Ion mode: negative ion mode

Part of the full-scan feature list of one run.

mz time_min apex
198.898 14.83 1.6e1
186.937 14.83 5.3e0
114.937 14.84 1.1e1
926.508 14.84 9.9e0
547.188 14.84 8.1e0
925.230 14.86 1.6e1
158.939 14.86 6.1e0
379.146 14.86 6.1e0
894.564 14.88 1.0e1
125.931 14.88 8.1e0
829.573 14.90 2.0e1
658.422 14.90 1.5e1
737.496 14.90 1.4e1
687.381 14.90 8.1e0
160.935 14.91 9.1e0
818.525 14.93 1.9e1
143.897 14.93 1.2e1
245.812 14.93 8.1e0
169.876 14.95 1.4e1
831.373 14.95 1.0e1
866.388 14.95 8.8e0
1098.354 14.95 7.1e0
184.891 14.95 5.1e0
118.926 14.98 1.7e1
176.850 14.98 1.6e1
604.334 14.98 1.1e1
817.528 15.00 1.9e1
148.900 15.00 1.0e1
140.904 15.00 9.1e0
136.894 15.00 8.1e0
216.856 15.01 1.0e1
125.899 15.03 1.0e1
169.879 15.05 2.1e1
736.488 15.05 2.0e1
975.485 15.05 1.8e1
240.871 15.05 1.6e1
114.937 15.07 2.0e1
260.817 15.07 1.5e1
238.871 15.07 1.3e1
125.931 15.08 1.6e1
122.971 15.08 1.5e1
814.526 15.08 1.4e1
101.934 15.10 1.6e1
744.469 15.10 1.2e1
199.850 15.12 2.0e1
715.483 15.12 1.5e1
125.904 15.13 1.1e1
353.197 15.17 2.1e1
846.435 15.17 1.8e1
145.900 15.17 1.2e1
972.428 15.18 1.5e1
140.901 15.22 1.9e1
744.454 15.25 1.9e1
122.970 15.25 1.1e1
926.490 15.27 2.1e1
148.903 15.27 1.5e1
715.495 15.27 1.3e1
167.878 15.29 1.4e1
715.179 15.30 1.3e1
267.781 15.30 6.1e0
791.518 15.32 2.1e1
754.502 15.32 1.5e1
118.927 15.34 1.7e1
234.876 15.35 1.0e1
187.888 15.35 9.1e0
828.364 15.37 1.3e1
486.291 15.37 1.3e1
869.577 15.39 1.1e1
125.899 15.41 1.8e1
258.818 15.41 1.2e1
113.930 15.42 1.8e1
744.460 15.44 2.0e1
946.443 15.44 1.4e1
915.434 15.44 1.2e1
604.330 15.44 9.1e0
184.887 15.46 8.9e0
167.879 15.47 1.9e1
866.386 15.47 7.1e0
658.411 15.49 1.1e1
1026.413 15.49 9.4e0
178.843 15.51 1.8e1
696.443 15.51 1.4e1
824.372 15.51 1.4e1
190.888 15.51 1.2e1
125.927 15.51 1.0e1
169.878 15.52 1.8e1
715.465 15.52 9.1e0
101.935 15.54 1.7e1
118.929 15.54 1.5e1
818.526 15.56 1.6e1
869.522 15.56 1.5e1
604.324 15.56 1.5e1
664.421 15.56 1.4e1
182.993 15.56 1.1e1
759.465 15.56 1.1e1
174.863 15.56 7.1e0
114.935 15.58 1.7e1
846.423 15.58 1.7e1
926.478 15.58 1.2e1
148.902 15.58 1.2e1
